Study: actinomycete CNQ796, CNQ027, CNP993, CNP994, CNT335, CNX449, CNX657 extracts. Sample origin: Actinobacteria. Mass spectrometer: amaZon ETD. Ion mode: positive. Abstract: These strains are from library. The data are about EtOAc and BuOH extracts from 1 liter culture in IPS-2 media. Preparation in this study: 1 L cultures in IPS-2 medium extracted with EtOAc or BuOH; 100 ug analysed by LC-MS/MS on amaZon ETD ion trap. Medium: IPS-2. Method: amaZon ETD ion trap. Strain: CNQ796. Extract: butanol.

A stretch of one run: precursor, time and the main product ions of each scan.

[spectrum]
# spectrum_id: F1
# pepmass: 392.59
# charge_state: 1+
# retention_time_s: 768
m/e	norm. int.
359.20	10000
227.23	9092
374.11	7451
199.36	6787
295.19	5391
376.19	4229
375.25	3938
279.20	3198
373.23	3137
261.21	2764
359.48	2603
377.24	2515
331.26	2136
360.18	2057
149.34	2031
367.26	1708
372.81	1704
260.68	1575
347.22	1531
228.22	1497
200.48	1483
382.51	1453
239.13	1379
383.67	1366
330.51	1357
301.22	1338
369.11	1267
323.13	1266
253.20	1251
231.18	1221
182.26	1219
283.22	1195
233.18	1166
374.42	1140
333.10	1133
381.91	1130

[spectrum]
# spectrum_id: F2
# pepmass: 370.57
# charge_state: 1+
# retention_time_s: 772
m/e	norm. int.
255.27	10000
354.20	7451
355.12	6128
353.25	5605
360.53	5405
327.18	5146
337.29	5127
351.28	4614
352.10	3896
356.04	3801
362.98	2834
325.18	2715
306.29	2462
323.09	2402
326.22	2325
215.28	2007
300.16	1719
341.97	1678
361.35	1539
351.53	1464
299.31	1462
343.19	1416
336.28	1368
309.13	1355
334.05	1353
166.33	1306
324.21	1306
313.62	1287
362.08	1272
335.28	1248
350.26	1229
354.48	1167
339.00	1143
240.14	1141
325.64	1141
206.13	1119

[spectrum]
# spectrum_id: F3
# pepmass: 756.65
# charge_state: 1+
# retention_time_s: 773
m/e	norm. int.
740.38	10000
643.39	9980
730.01	9399
741.18	8940
515.38	7300
739.65	7246
719.88	7031
701.66	6172
682.63	6133
434.21	5923
720.69	5220
695.97	5015
465.13	4805
736.92	4368
721.26	4338
737.35	4309
640.06	4036
718.80	3923
731.38	3911
716.56	3899
650.88	3845
738.84	3743
698.76	3416
630.51	3359
634.51	3357
588.25	3264
699.51	3254
703.11	3188
556.27	3137
589.90	3062
429.09	3057
614.13	2812
625.88	2739
646.88	2690
653.38	2556
712.27	2487

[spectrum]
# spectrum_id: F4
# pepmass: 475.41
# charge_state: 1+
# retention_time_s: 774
m/e	norm. int.
263.22	10000
360.25	8828
315.21	2776
459.21	2388
457.23	2039
361.22	2037
456.14	1774
458.20	1759
264.25	1566
316.18	1481
312.25	1136
213.30	1080
265.14	841
362.22	836
430.17	768
439.13	749
229.22	714
467.13	707
459.52	666
464.67	620
431.08	562
377.28	540
447.42	537
263.45	535
429.10	514
433.14	508
461.50	500
249.11	481
336.23	480
402.13	470
315.40	470
320.26	452
346.26	441
426.63	439
310.25	439
418.11	431

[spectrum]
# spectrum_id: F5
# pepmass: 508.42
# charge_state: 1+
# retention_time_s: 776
m/e	norm. int.
489.16	10000
295.24	7222
491.33	6909
490.13	4326
337.00	3950
463.15	3872
490.56	3804
492.21	2898
451.66	2876
453.04	2854
498.76	2803
342.17	2756
472.28	2585
417.03	2505
381.01	2502
479.42	2408
281.18	2352
464.20	2284
326.11	2250
471.16	2247
482.76	2213
446.88	2197
292.26	2112
423.12	2079
376.38	2041
474.86	1958
394.08	1866
468.13	1865
499.88	1863
405.21	1829
391.10	1808
494.50	1805
418.92	1740
440.88	1703
348.09	1674
472.70	1667

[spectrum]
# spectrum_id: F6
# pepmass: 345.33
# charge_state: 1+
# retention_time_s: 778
m/e	norm. int.
213.29	10000
185.30	6289
327.27	6069
328.35	6025
323.04	3936
338.43	3604
326.17	3315
329.26	2703
323.85	2588
304.78	2484
337.47	2041
269.26	1993
335.38	1935
261.38	1919
213.61	1837
186.36	1824
278.76	1774
298.16	1768
189.29	1566
216.27	1562
299.25	1504
284.09	1465
214.28	1443
292.16	1437
327.52	1396
317.13	1378
301.05	1376
185.57	1373
330.22	1321
339.13	1277
309.11	1248
322.13	1246
187.26	1171
302.25	1167
199.32	1050
336.88	1019

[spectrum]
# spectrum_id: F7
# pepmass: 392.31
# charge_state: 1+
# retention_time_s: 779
m/e	norm. int.
359.21	10000
227.33	8701
199.32	5327
374.15	4795
375.15	3110
373.14	3020
279.20	2430
295.19	1721
249.26	1613
261.33	1586
324.38	1514
149.24	1361
296.19	1307
233.25	1139
333.24	1103
359.40	1095
360.92	1039
360.27	1038
167.17	1036
383.13	1022
229.36	999
245.24	999
363.27	986
228.29	880
347.20	876
331.09	862
302.96	838
283.63	814
200.38	813
320.91	801
376.19	786
293.02	751
190.23	750
311.12	740
352.65	735
344.86	724

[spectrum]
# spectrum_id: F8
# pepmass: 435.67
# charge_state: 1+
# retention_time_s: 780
m/e	norm. int.
279.17	10000
427.84	8555
319.19	7642
418.20	7075
417.16	6772
391.15	3794
416.19	3613
320.24	3210
419.11	3181
353.13	2678
280.16	2396
394.88	2358
270.28	2269
421.13	2147
393.44	2130
428.53	2111
428.28	2039
402.19	1962
390.13	1921
377.12	1912
425.19	1832
281.09	1732
254.18	1721
416.64	1704
235.75	1696
401.23	1654
346.26	1636
272.16	1632
408.14	1606
400.58	1569
239.26	1567
393.91	1532
317.56	1510
324.20	1489
265.21	1481
344.04	1437

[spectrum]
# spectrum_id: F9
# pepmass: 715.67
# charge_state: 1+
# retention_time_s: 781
m/e	norm. int.
678.68	10000
672.38	7734
687.88	6006
591.09	5898
623.03	4763
678.11	4761
642.01	4707
641.09	4651
602.75	4346
550.88	4338
697.20	4277
653.25	4041
679.04	3977
529.13	3916
460.13	3882
663.01	3879
647.93	3596
675.13	3506
705.26	3418
707.63	3306
694.88	3250
673.00	3213
697.99	3203
623.38	3154
435.26	3152
696.58	3110
668.13	3076
706.88	2988
583.41	2930
598.38	2871
680.04	2786
324.13	2739
695.53	2737
607.54	2695
570.01	2651
287.26	2607

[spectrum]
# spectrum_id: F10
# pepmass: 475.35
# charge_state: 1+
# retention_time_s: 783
m/e	norm. int.
360.25	10000
263.24	9146
264.25	2678
315.18	2407
361.19	2230
456.25	1993
360.54	1697
458.27	1455
362.22	1434
263.57	1382
265.17	1290
459.21	1277
457.29	1085
213.29	986
320.16	900
430.03	754
429.16	701
443.16	665
463.52	659
447.32	643
431.13	641
462.19	641
378.05	629
312.28	626
314.18	550
359.36	537
457.56	529
313.15	527
465.64	489
428.26	487
326.29	486
331.88	482
342.26	476
413.09	454
343.19	442
439.17	433

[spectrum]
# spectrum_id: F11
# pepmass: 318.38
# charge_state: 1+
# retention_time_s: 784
m/e	norm. int.
205.23	10000
301.25	9521
299.26	8242
300.15	7759
302.00	7495
300.45	5293
281.13	4431
302.27	4324
271.13	3672
312.64	3611
307.63	3586
273.22	3501
293.64	3469
276.87	3313
302.90	3311
259.00	2935
257.26	2925
272.13	2847
274.17	2683
275.88	2625
272.63	2429
188.26	2395
228.09	2373
285.13	2206
245.13	2155
289.23	2117
286.26	2092
287.14	1979
304.26	1974
258.26	1726
296.87	1652
308.75	1619
187.32	1576
184.38	1523
261.07	1472
242.17	1445

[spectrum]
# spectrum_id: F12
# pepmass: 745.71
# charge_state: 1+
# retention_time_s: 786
m/e	norm. int.
677.47	10000
709.07	9541
678.40	7930
727.41	7739
659.63	7100
725.56	6577
322.13	6533
661.53	6343
692.14	5601
726.42	4824
511.31	4688
710.90	4587
493.35	4521
593.38	4409
574.88	4163
612.03	4124
674.63	4097
629.72	4072
662.57	3982
660.51	3914
254.19	3635
679.88	3633
699.08	3467
735.88	3452
728.23	3445
627.88	3408
341.21	3347
633.39	3325
505.04	3206
423.32	3167
677.88	3110
681.30	3108
548.76	3025
476.51	3010
646.26	3000
366.13	2922

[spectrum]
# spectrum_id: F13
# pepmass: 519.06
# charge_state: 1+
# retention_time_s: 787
m/e	norm. int.
499.24	10000
503.17	5854
502.21	4717
477.63	4221
481.96	4133
334.09	4036
500.19	3887
387.15	3140
504.16	3098
484.22	2961
471.88	2732
501.20	2705
489.19	2496
405.79	2417
434.13	2306
474.22	2192
299.01	2178
438.26	2156
451.63	2087
295.26	2046
456.19	2037
506.47	1985
509.82	1985
511.39	1948
490.47	1941
307.64	1923
508.18	1897
300.06	1873
458.05	1854
328.90	1807
429.64	1799
385.01	1787
476.29	1694
340.07	1682
503.38	1680
412.00	1653

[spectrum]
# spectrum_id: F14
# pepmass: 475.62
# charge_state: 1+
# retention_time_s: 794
m/e	norm. int.
263.22	10000
360.25	7842
315.28	2827
361.24	2046
265.22	1901
312.08	1873
456.28	1805
458.17	1748
263.48	1642
213.18	1600
316.39	1426
360.42	1236
459.17	1212
466.20	1204
457.34	1199
455.87	1096
459.53	1039
264.18	1005
433.32	859
310.28	789
465.66	770
452.38	745
344.19	710
424.89	679
430.10	679
411.31	677
227.16	667
414.24	663
457.56	653
460.24	649
417.70	612
211.19	598
309.26	594
267.27	586
362.29	582
395.01	581

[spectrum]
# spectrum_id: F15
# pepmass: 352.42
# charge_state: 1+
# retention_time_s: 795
m/e	norm. int.
329.40	10000
335.19	2551
330.31	2229
334.21	1384
333.26	1010
346.75	916
205.14	846
336.10	833
307.16	752
302.76	692
340.04	558
311.63	556
331.25	547
330.67	541
316.28	533
347.51	518
329.64	506
327.74	486
175.46	446
328.72	423

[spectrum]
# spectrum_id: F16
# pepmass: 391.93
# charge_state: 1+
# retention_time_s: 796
m/e	norm. int.
227.31	10000
359.21	9482
199.33	5801
374.17	4336
261.13	2937
375.23	2489
295.22	2222
377.21	2179
373.15	2173
372.18	1998
360.23	1919
279.28	1864
149.40	1604
378.37	1495
349.24	1465
368.05	1447
200.49	1329
245.18	1295
347.23	1281
381.23	1248
249.19	1232
357.27	1198
228.28	1197
284.13	1146
345.20	1074
376.25	1059
233.24	1050
283.23	999
359.40	903
386.27	889
260.25	876
350.06	864
317.15	826
346.19	787
301.11	773
367.38	771

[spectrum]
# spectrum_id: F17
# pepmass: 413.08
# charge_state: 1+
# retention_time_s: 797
m/e	norm. int.
395.32	10000
396.22	7437
394.11	4114
247.27	3083
393.23	2915
385.90	2681
397.42	2539
284.18	2472
341.26	2383
368.14	2306
219.29	2211
371.07	1906
390.01	1846
381.48	1821
300.22	1754
378.09	1735
292.26	1720
369.26	1656
397.64	1614
404.48	1555
249.12	1495
325.10	1495
385.17	1465
231.38	1453
379.24	1422
394.38	1383
396.56	1377
393.57	1368
267.13	1366
279.03	1296
202.63	1225
383.14	1212
254.29	1201
308.13	1201
281.29	1164
351.42	1158

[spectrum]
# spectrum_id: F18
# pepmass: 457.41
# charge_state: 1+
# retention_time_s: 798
m/e	norm. int.
440.22	10000
326.23	9307
438.20	9072
441.26	7773
411.36	6943
341.24	6802
439.18	6514
412.41	6294
413.28	5806
359.20	5776
340.24	4849
343.19	4846
393.46	4055
419.87	3909
283.16	3770
434.00	3689
342.21	3613
229.15	3538
450.15	3491
395.26	3027
417.71	2852
325.69	2820
421.19	2808
384.08	2751
313.07	2715
430.50	2712
247.01	2698
450.51	2585
177.11	2568
398.11	2563
437.72	2529
204.17	2440
319.19	2423
383.26	2374
414.20	2273
345.13	2262

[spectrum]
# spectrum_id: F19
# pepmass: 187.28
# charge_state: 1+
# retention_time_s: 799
m/e	norm. int.
169.26	10000
164.13	9336
127.53	9160
127.77	3042
170.35	2688
136.22	2291
146.19	2148
115.50	2118
125.32	1890
162.76	1869
126.76	1565
143.23	1469
159.26	1272
163.41	1138
168.26	1077
128.26	984
142.27	966
116.22	948
115.87	600
182.12	546
171.16	425

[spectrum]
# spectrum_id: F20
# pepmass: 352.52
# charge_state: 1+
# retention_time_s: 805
m/e	norm. int.
329.35	10000
335.18	2472
330.35	2384
334.20	1722
336.18	1428
333.31	1353
329.64	875
307.07	677
220.51	649
259.31	634
330.54	614
282.27	563
321.21	524
343.66	486
227.31	476
145.29	437
296.31	425
311.13	424
309.16	421

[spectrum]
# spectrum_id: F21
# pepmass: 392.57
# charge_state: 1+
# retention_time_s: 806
m/e	norm. int.
227.28	10000
359.25	8438
199.31	4460
374.18	4419
279.27	3010
261.22	2910
375.18	2646
149.27	2246
360.25	2186
262.23	1926
376.18	1887
295.22	1829
373.29	1696
347.19	1675
245.32	1379
377.26	1229
263.21	1071
346.03	1054
385.11	1003
379.25	974
364.20	963
381.70	937
228.31	928
233.37	895
348.17	852
280.20	848
358.18	790
287.13	741
227.52	721
357.19	678
383.70	673
384.72	627
360.67	621
296.06	619
293.24	578
300.26	576

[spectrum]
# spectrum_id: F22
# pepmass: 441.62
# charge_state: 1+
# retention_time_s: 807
m/e	norm. int.
345.25	10000
424.19	7686
423.19	7153
343.18	5195
326.22	4648
328.30	4624
312.25	4568
425.35	4526
422.16	3818
359.15	3708
347.76	3386
376.01	3262
404.94	3142
431.17	3088
229.27	2932
213.16	2632
397.32	2583
434.26	2583
277.24	2561
231.28	2520
428.01	2423
327.21	2390
407.03	2291
431.64	2256
425.60	2086
310.24	2014
297.15	1979
413.91	1710
423.53	1694
261.27	1687
311.34	1663
399.93	1624
358.38	1586
281.23	1578
370.87	1567
419.81	1515

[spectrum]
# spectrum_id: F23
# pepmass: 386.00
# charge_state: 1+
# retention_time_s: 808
m/e	norm. int.
369.30	10000
367.19	6240
269.32	4844
368.18	4741
379.06	3872
378.56	3555
367.58	3047
270.17	2861
366.25	2825
264.24	2388
339.18	2284
342.05	1951
229.27	1941
350.13	1528
225.28	1469
356.20	1428
260.13	1287
364.85	1273
306.51	1266
375.59	1215
313.14	1182
378.07	1176
344.56	1076
349.36	1003
360.26	1002
356.63	963
358.63	959
361.01	910
297.22	905
340.00	903
368.40	887
317.23	880
337.13	869
256.38	861
371.28	854
370.24	842

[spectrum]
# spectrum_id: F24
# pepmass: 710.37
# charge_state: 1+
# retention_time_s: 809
m/e	norm. int.
672.88	10000
690.36	8091
691.49	7363
700.50	7275
468.01	5391
690.70	4890
659.13	4590
584.13	4214
673.77	4136
583.39	4121
670.40	3643
668.42	3591
580.76	3523
692.53	3403
391.13	3137
654.93	3135
613.21	3062
623.88	3057
394.01	3035
634.95	3013
699.25	2952
686.01	2949
694.32	2922
644.01	2891
555.13	2852
679.76	2837
606.13	2812
636.88	2795
590.88	2751
649.76	2681
577.88	2637
463.22	2542
691.04	2505
563.23	2460
626.76	2328
622.68	2292

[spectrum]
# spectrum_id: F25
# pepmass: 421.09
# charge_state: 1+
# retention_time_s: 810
m/e	norm. int.
403.16	10000
401.10	8906
404.08	8042
402.08	7617
359.18	7319
378.04	5381
392.14	4761
409.13	4353
411.05	4224
393.20	3914
413.64	3674
376.11	3567
383.31	3206
245.26	3074
374.19	2722
269.16	2578
258.24	2561
281.15	2505
411.63	2485
386.14	2435
334.13	2396
382.77	2346
402.39	2340
343.51	2263
371.13	2257
405.55	2255
389.18	2231
275.08	2218
299.38	2206
349.88	2205
288.63	2156
237.20	2115
335.76	2091
303.28	2081
331.76	2070
326.08	2003

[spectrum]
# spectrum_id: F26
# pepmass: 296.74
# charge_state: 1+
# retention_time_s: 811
m/e	norm. int.
279.12	10000
277.08	5122
251.26	4114
278.19	3696
281.30	3477
250.14	3308
254.24	3223
257.39	3181
274.93	3157
252.13	2861
275.63	2703
236.13	2454
171.38	2413
249.09	2374
261.16	2319
262.51	2274
208.25	1921
260.29	1864
269.93	1301
254.77	1295
267.25	1274
227.28	1270
213.08	1215
271.13	1201
164.26	1180
175.38	1170
252.51	1169
218.13	1090
203.05	1080
286.26	1046
238.63	1006
209.09	967
184.26	947
147.50	906
266.63	900
240.25	892

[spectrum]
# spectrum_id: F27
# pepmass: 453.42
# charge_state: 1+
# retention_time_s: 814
m/e	norm. int.
435.18	10000
340.25	8101
436.16	7739
434.17	5972
437.30	4668
443.71	3813
229.27	3728
438.28	3242
424.16	3147
425.27	3057
297.24	2996
429.38	2681
407.32	2571
410.16	2373
367.13	2361
426.15	2218
436.38	2166
405.29	2155
325.21	2056
435.48	2039
323.21	2032
415.81	1962
206.26	1952
279.26	1938
353.54	1919
227.18	1874
444.13	1813
412.19	1790
352.13	1763
339.23	1757
295.24	1744
357.39	1744
337.19	1732
360.13	1722
261.13	1685
386.63	1680

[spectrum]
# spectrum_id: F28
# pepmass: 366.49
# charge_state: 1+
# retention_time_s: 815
m/e	norm. int.
348.13	10000
347.16	9502
349.18	8442
356.75	6934
350.27	5786
321.25	4976
356.26	4077
323.16	4031
320.24	3887
221.49	3679
309.30	3049
250.30	2869
357.13	2825
351.27	2642
279.09	2588
333.24	2522
263.26	2460
305.32	2428
242.25	2394
294.13	2306
329.22	2286
326.63	2249
324.18	2201
313.63	2002
332.26	1884
364.88	1836
218.38	1820
195.32	1814
285.42	1808
315.13	1775
268.13	1771
203.01	1721
154.25	1630
346.41	1538
302.92	1501
360.88	1477

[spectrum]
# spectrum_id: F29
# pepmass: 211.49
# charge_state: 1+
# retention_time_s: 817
m/e	norm. int.
195.31	10000
192.30	8428
193.33	7271
173.16	4106
175.38	3853
194.42	3389
174.26	3254
177.26	3164
201.25	3074
199.63	2961
152.33	2505
168.28	2295
182.31	2238
193.63	2191
183.87	1968
165.63	1903
167.27	1802
192.53	1628
171.04	1334
141.42	1327
200.13	1289
157.12	778
169.08	661
202.00	643
180.12	595
149.89	544
159.12	418

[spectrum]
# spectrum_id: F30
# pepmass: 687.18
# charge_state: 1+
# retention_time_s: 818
m/e	norm. int.
651.73	10000
650.04	9839
667.52	6792
646.89	5684
650.52	5366
669.46	4832
454.38	4724
679.13	4192
676.26	3967
264.13	3955
680.01	3765
507.90	3289
648.07	3235
534.92	2986
660.88	2957
642.25	2891
570.25	2754
669.87	2732
658.35	2610
605.76	2551
449.88	2349
603.13	2327
423.10	2174
623.30	2135
579.38	2128
670.30	2115
622.51	2108
441.26	2042
562.38	2039
657.13	1920
571.88	1903
618.38	1824
606.76	1750
606.26	1724
596.57	1707
686.88	1703

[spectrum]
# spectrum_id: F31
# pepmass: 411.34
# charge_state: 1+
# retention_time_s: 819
m/e	norm. int.
393.21	10000
395.32	7393
394.17	4785
392.07	3562
396.18	3420
247.22	3137
295.23	2554
392.61	2463
364.20	2417
377.37	2399
382.36	2280
250.76	2231
371.74	2142
253.22	2095
365.28	2074
217.19	1938
281.23	1886
315.22	1768
297.24	1693
353.17	1683
321.29	1675
245.27	1653
273.04	1527
393.56	1514
397.75	1504
366.35	1494
348.26	1455
367.17	1433
369.90	1406
387.76	1398
403.13	1348
326.63	1342
395.51	1332
275.26	1305
403.85	1305
381.80	1290

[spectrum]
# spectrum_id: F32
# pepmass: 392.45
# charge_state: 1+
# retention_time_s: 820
m/e	norm. int.
359.22	10000
227.28	5151
295.21	4194
199.37	3325
374.24	2438
377.22	2092
261.20	1718
373.24	1675
360.22	1530
279.17	1444
376.30	1368
375.18	999
345.30	833
283.14	777
347.21	761
233.28	744
260.57	731
372.72	716
228.33	681
296.15	677
331.01	672
249.22	604
245.22	600
330.17	573
367.82	551
344.64	548
382.72	533
357.75	509
279.38	502
263.04	499
381.86	480
357.16	478
234.15	463
370.80	450
301.07	430
276.09	421

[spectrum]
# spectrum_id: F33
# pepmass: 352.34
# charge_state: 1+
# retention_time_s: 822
m/e	norm. int.
329.36	10000
330.35	2258
335.14	1853
333.21	1293
334.21	1125
336.25	1049
291.00	1003
329.60	804
253.15	748
332.74	740
342.52	680
337.51	609
308.20	516
245.27	510
314.76	501
252.16	499
306.16	456
289.75	453
330.51	445
331.05	445
251.18	440
307.20	418
236.25	417
335.42	410
309.22	400

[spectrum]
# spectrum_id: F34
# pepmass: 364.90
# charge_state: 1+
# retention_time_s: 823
m/e	norm. int.
345.21	10000
347.19	7852
346.05	6270
331.25	5562
355.04	3811
356.76	3745
342.69	3125
302.15	3066
263.20	2644
289.27	2639
348.21	2593
301.12	2590
330.12	2368
251.18	2277
352.16	2111
346.54	1981
306.01	1904
329.63	1820
327.01	1818
347.82	1805
280.11	1593
319.55	1577
198.24	1575
349.46	1453
320.15	1411
318.91	1326
277.15	1299
341.63	1279
355.51	1181
335.41	1174
290.13	1155
208.13	1131
336.64	1101
277.76	1078
337.15	1051
240.25	1027

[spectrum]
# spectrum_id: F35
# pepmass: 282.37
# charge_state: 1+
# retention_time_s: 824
m/e	norm. int.
264.11	10000
265.35	9858
196.26	5938
266.37	5762
268.51	5737
254.23	5132
236.34	4937
255.20	4871
267.29	4238
248.38	3997
173.29	3518
263.07	3301
247.30	3274
256.13	3135
199.21	3059
197.36	3035
207.15	3035
177.14	2852
258.98	2803
266.55	2693
272.51	2517
130.49	2379
161.38	2358
186.23	2317
264.40	2273
191.44	2229
260.86	2216
180.38	2106
251.47	2070
258.01	1986
220.18	1981
205.19	1940
219.13	1737
242.92	1554
240.07	1465
227.29	1440

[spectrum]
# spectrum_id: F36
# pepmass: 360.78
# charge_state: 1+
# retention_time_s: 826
m/e	norm. int.
283.20	10000
344.20	5264
343.19	5244
341.26	4993
342.23	4480
314.13	3628
337.01	3159
352.16	3054
351.13	2913
288.18	2460
330.17	2263
301.25	2217
197.03	2179
228.28	2115
354.51	1987
343.39	1940
209.33	1787
329.09	1741
263.21	1703
217.26	1680
283.54	1613
304.13	1591
345.16	1545
303.10	1525
227.38	1504
316.31	1448
207.15	1389
284.29	1375
298.51	1365
287.26	1359
341.56	1340
239.13	1320
280.13	1284
285.01	1263
300.76	1210
324.27	1210

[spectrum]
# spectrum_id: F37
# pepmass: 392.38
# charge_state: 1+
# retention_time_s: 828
m/e	norm. int.
359.23	10000
227.29	7207
199.24	5024
295.24	3286
374.17	3220
261.25	3169
377.18	3167
373.18	2551
360.17	2524
279.21	1958
375.16	1826
370.13	1527
331.95	1508
384.13	1306
376.10	1294
233.23	1255
199.51	1148
359.44	1074
283.17	1073
149.35	1054
260.15	880
347.20	874
346.21	868
228.30	862
337.02	860
260.75	797
227.51	764
266.17	751
282.25	732
259.09	704
348.21	679
245.13	678
338.01	652
328.22	652
250.26	632
349.22	609

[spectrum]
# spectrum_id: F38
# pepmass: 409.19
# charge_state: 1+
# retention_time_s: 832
m/e	norm. int.
391.19	10000
392.15	6050
391.64	5142
390.13	4106
399.16	3835
277.10	2827
363.20	2686
295.15	2542
373.08	2532
245.30	2423
277.50	2035
263.27	2023
399.66	1979
249.37	1895
297.24	1888
392.90	1765
400.81	1761
228.13	1759
385.13	1659
365.76	1643
217.25	1642
233.16	1580
319.30	1522
334.38	1517
196.28	1512
293.03	1490
311.26	1462
364.32	1437
386.78	1414
309.21	1411
344.24	1401
364.76	1357
395.51	1339
221.13	1328
374.32	1326
366.22	1293

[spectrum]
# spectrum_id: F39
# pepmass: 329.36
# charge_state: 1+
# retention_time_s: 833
m/e	norm. int.
310.18	10000
311.14	7832
311.98	7485
313.31	5352
295.13	5312
304.96	4990
321.68	4602
305.87	3359
309.57	3235
299.87	2913
283.30	2825
322.88	2808
111.01	2749
284.22	2512
329.36	2487
300.22	2457
286.87	2223
282.19	2051
320.36	2017
231.08	1980
312.85	1976
247.50	1948
213.18	1925
277.13	1879
293.01	1831
130.63	1724
208.63	1696
297.76	1635
312.28	1578
272.14	1520
294.11	1497
319.88	1476
253.14	1467
306.91	1460
215.63	1453
302.13	1394

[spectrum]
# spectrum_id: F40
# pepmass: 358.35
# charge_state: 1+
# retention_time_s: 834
m/e	norm. int.
227.26	10000
283.23	9814
339.14	9155
341.23	8770
340.13	5605
342.08	4507
199.26	4197
207.34	2913
269.31	2673
292.51	2668
341.46	2444
270.34	2339
314.25	2020
284.20	2014
313.23	1962
289.26	1864
291.88	1836
264.76	1798
283.45	1783
329.19	1780
340.45	1670
335.80	1641
287.05	1565
311.24	1475
343.67	1425
347.63	1409
323.63	1371
276.13	1337
267.13	1320
295.26	1298
326.88	1289
157.51	1262
322.45	1226
248.13	1225
328.51	1172
271.38	1140
